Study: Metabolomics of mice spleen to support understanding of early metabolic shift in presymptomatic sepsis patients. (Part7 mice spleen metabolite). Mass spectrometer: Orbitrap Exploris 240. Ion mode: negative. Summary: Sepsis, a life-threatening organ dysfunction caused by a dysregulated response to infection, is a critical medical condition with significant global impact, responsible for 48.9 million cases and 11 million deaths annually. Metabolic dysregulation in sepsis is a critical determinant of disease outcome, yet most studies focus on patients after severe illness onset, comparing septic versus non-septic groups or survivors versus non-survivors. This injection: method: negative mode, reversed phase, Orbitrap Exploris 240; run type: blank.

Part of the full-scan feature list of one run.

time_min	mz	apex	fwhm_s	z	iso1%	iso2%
1.13	223.840	9.3e4	4	-	-	-
1.13	191.867	5.1e4	8	-	-	-
1.13	258.819	4.1e4	4	-	-	-
1.13	224.827	2.7e4	7	-	-	-
1.13	336.773	2.5e4	7	-	-	-
1.13	232.840	2.3e4	7	-	-	-
1.14	171.879	8.6e4	7	-	-	-
1.14	230.843	8.1e4	6	-	-	-
1.14	232.764	6.7e4	8	-	-	-
1.14	217.851	5.6e4	5	-	-	-
1.14	261.815	4.5e4	5	-	-	-
1.14	230.766	4.3e4	6	-	-	-
1.14	143.865	3.8e4	10	-	-	-
1.14	184.856	2.4e4	10	-	-	-
1.16	157.863	8.3e4	7	-	-	-
1.16	283.856	5.9e4	10	-	-	-
1.16	173.876	5.3e4	8	-	-	-
1.16	96.960	5.2e4	14	-	-	-
1.16	218.867	3.5e4	42	-	-	-
1.18	234.856	7.7e4	4	-	-	-
1.18	141.868	5.7e4	9	-	-	-
1.18	171.866	2.5e4	3	-	-	-
1.19	224.921	9.1e4	4	-	-	-
1.19	189.858	8.3e4	4	-	-	-
1.19	214.880	7.9e4	3	-	-	-
1.19	197.890	7.1e4	4	-	-	-
1.19	214.893	6.7e4	4	-	-	-
1.19	124.891	5.9e4	3	-	-	-
1.19	215.926	5.7e4	4	-	-	-
1.19	159.887	5.6e4	4	-	-	-
1.19	106.944	5.3e4	3	-	-	-
1.19	153.900	5.2e4	4	-	-	-
1.19	195.907	5.0e4	4	-	-	-
1.19	673.705	4.1e4	4	-	-	-
1.19	152.905	3.8e4	4	-	-	-
1.19	162.934	3.8e4	4	-	-	-
1.19	161.885	3.3e4	3	-	-	-
1.19	88.933	2.8e4	4	-	-	-
1.19	163.929	2.7e4	6	-	-	-
1.19	324.846	2.7e4	3	-	-	-
1.19	155.897	2.5e4	5	-	-	-
1.19	180.919	2.4e4	3	-	-	-
1.19	199.887	2.4e4	4	-	-	-
1.19	132.923	2.2e4	4	-	-	-
1.19	142.876	2.2e4	4	-	-	-
1.20	207.919	4.5e4	4	-	-	-
1.22	251.002	3.6e4	3	-	-	-
1.22	208.934	2.3e4	4	-	-	-
1.23	222.985	8.3e4	4	-	-	-
1.23	241.908	5.2e4	4	-	-	-
1.23	231.879	4.1e4	2	-	-	-
1.23	194.990	3.9e4	4	-	-	-
1.23	251.938	3.5e4	3	-	-	-
1.23	194.907	3.3e4	3	-	-	-
1.23	151.914	3.3e4	4	-	-	-
1.23	221.988	2.8e4	3	-	-	-
1.23	194.924	2.4e4	40	-	-	-
1.23	222.903	2.4e4	4	-	-	-
1.23	204.974	2.2e4	3	-	-	-
1.25	130.936	2.6e4	11	-	-	-
1.25	99.926	2.1e4	14	-	-	-
1.25	115.921	2.1e4	12	-	-	-
1.26	216.871	3.7e4	7	-	-	-
1.28	85.947	6.7e4	9	-	-	-
1.28	181.907	3.0e4	15	-	-	-
1.28	147.947	2.2e4	9	-	-	-
1.30	285.853	3.9e4	8	-	-	-
1.30	217.871	3.0e4	8	-	-	-
1.35	210.879	6.6e4	14	-	-	-
1.35	240.872	4.6e4	14	-	-	-
1.36	217.902	9.3e4	4	-	-	-
1.38	189.957	3.2e4	3	-	-	-
1.38	181.925	3.2e4	3	-	-	-
1.38	225.934	2.3e4	3	-	-	-
1.39	349.868	9.3e4	5	-	-	-
1.39	257.914	8.8e4	116	-	-	-
1.39	212.882	7.0e4	5	-	-	-
1.39	138.907	6.5e4	5	-	-	-
1.39	339.838	5.9e4	3	-	-	-
1.39	92.920	5.3e4	3	-	-	-
1.39	138.860	5.3e4	7	-	-	-
1.39	248.887	5.2e4	4	-	-	-
1.39	238.858	4.8e4	5	-	-	-
1.39	159.887	4.2e4	6	-	-	-
1.39	163.929	4.2e4	4	-	-	-
1.39	207.919	4.0e4	5	-	-	-
1.39	228.960	3.7e4	10	-	-	-
1.39	246.955	3.7e4	2	-	-	-
1.39	150.983	3.4e4	23	-	-	-
1.39	209.927	3.4e4	6	-	-	-
1.39	258.916	3.4e4	7	-	-	-
1.39	100.905	3.1e4	3	-	-	-
1.39	334.864	3.0e4	6	-	-	-
1.39	214.880	2.9e4	4	-	-	-
1.39	316.801	2.7e4	8	-	-	-
1.39	174.865	2.7e4	6	-	-	-
1.39	240.855	2.6e4	8	-	-	-
1.39	337.862	2.5e4	10	-	-	-
1.39	130.875	2.4e4	5	-	-	-
1.39	159.916	2.4e4	4	-	-	-
1.39	188.908	2.2e4	24	-	-	-
1.40	164.836	8.5e4	5	-	-	-
1.40	187.861	8.2e4	5	-	-	-
1.40	210.884	7.8e4	5	-	-	-
1.40	326.830	7.8e4	8	1	17	45
1.40	159.869	7.1e4	9	-	-	-
1.40	197.890	6.1e4	5	-	-	-
1.40	153.900	5.8e4	4	-	-	-
1.40	183.848	5.7e4	5	-	-	-
1.40	193.877	4.6e4	5	-	-	-
1.40	232.764	4.0e4	6	-	-	-
1.40	185.845	3.9e4	6	-	-	-
1.40	149.887	3.8e4	5	-	-	-
1.40	152.979	3.2e4	12	-	-	-
1.40	234.761	3.0e4	7	-	-	-
1.40	203.906	2.6e4	5	-	-	-
1.40	161.885	2.2e4	6	-	-	-
1.41	334.838	6.9e4	9	-	-	-
1.41	189.858	5.9e4	5	-	-	-
1.41	308.864	4.1e4	11	-	-	-
1.41	416.797	4.0e4	20	-	-	-
1.41	210.950	3.9e4	7	-	-	-
1.41	180.879	2.9e4	10	-	-	-
1.41	343.869	2.4e4	12	-	-	-
1.41	172.938	2.3e4	21	-	-	-
1.42	237.924	3.0e4	5	-	-	-
1.42	336.836	2.5e4	10	-	-	-
1.44	343.995	7.2e4	30	-	-	-
1.48	297.955	2.4e4	4	-	-	-
1.48	287.926	2.2e4	9	-	-	-
1.49	316.870	2.4e4	6	-	-	-
1.50	244.884	2.9e4	37	-	-	-
1.54	171.879	6.6e4	152	-	-	-
1.54	216.870	5.1e4	24	-	-	-
1.54	119.907	4.9e4	4	-	-	-
1.54	151.897	4.6e4	11	-	-	-
1.54	173.876	4.3e4	127	-	-	-
1.54	159.860	3.9e4	11	-	-	-
1.54	261.851	3.7e4	4	-	-	-
1.54	539.788	2.6e4	10	-	-	-
1.54	420.841	2.4e4	4	-	-	-
1.55	102.933	9.0e4	13	-	-	-
1.55	498.785	8.8e4	30	-	-	-
1.55	220.909	8.2e4	173	-	-	-
1.55	146.931	8.1e4	12	-	-	-
1.55	136.902	7.7e4	12	-	-	-
1.55	159.894	7.6e4	3	-	-	-
1.55	240.872	7.6e4	13	-	-	-
1.55	156.895	7.1e4	4	-	-	-
1.55	160.893	6.7e4	8	-	-	-
1.55	342.825	5.9e4	4	-	-	-
1.55	190.888	5.7e4	3	-	-	-
1.55	500.785	5.5e4	34	-	-	-
1.55	181.907	5.1e4	4	-	-	-
1.55	295.882	5.0e4	36	-	-	-
1.55	199.936	4.9e4	8	-	-	-
1.55	191.936	4.9e4	3	-	-	-
1.55	93.909	4.7e4	31	-	-	-
1.55	161.926	4.6e4	9	-	-	-
1.55	469.782	4.3e4	4	-	-	-
1.55	164.895	4.2e4	6	-	-	-
1.55	161.894	4.2e4	5	-	-	-
1.55	158.893	4.1e4	4	-	-	-
1.55	467.787	3.7e4	3	-	-	-
1.55	184.890	3.3e4	6	-	-	-
1.55	213.918	3.2e4	8	-	-	-
1.55	189.889	3.0e4	4	-	-	-
1.55	187.889	2.9e4	5	-	-	-
1.55	107.907	2.9e4	20	-	-	-
1.55	147.947	2.7e4	6	-	-	-
1.55	502.780	2.7e4	5	-	-	-
1.55	350.858	2.7e4	6	-	-	-
1.55	188.888	2.6e4	4	-	-	-
1.55	114.918	2.5e4	29	-	-	-
1.55	89.941	2.4e4	10	-	-	-
1.55	432.791	2.4e4	6	-	-	-
1.55	609.723	2.4e4	34	-	-	-
1.55	658.716	2.3e4	33	-	-	-
1.55	192.890	2.2e4	6	-	-	-
1.55	132.923	2.1e4	6	-	-	-
1.56	263.866	4.8e4	4	-	-	-
1.56	96.970	3.5e4	10	-	-	-
1.56	375.843	2.3e4	12	-	-	-
1.60	145.941	5.5e4	67	-	-	-
1.60	248.887	2.1e4	11	-	-	-
1.62	210.884	4.0e4	10	-	-	-
1.64	98.907	5.0e4	12	-	-	-
1.64	274.960	2.1e4	30	-	-	-
1.65	234.761	2.1e4	6	-	-	-
1.66	420.790	2.3e4	19	-	-	-
1.67	326.830	6.3e4	11	-	-	-
1.71	308.864	3.8e4	13	-	-	-
1.71	321.872	2.1e4	11	-	-	-
1.73	208.935	3.0e4	21	-	-	-
1.76	230.843	6.8e4	46	-	-	-
1.76	309.856	5.5e4	152	-	-	-
1.76	212.877	3.0e4	17	-	-	-
1.76	332.796	2.5e4	37	-	-	-
1.77	163.897	7.9e4	3	-	-	-
1.77	101.934	7.1e4	8	-	-	-
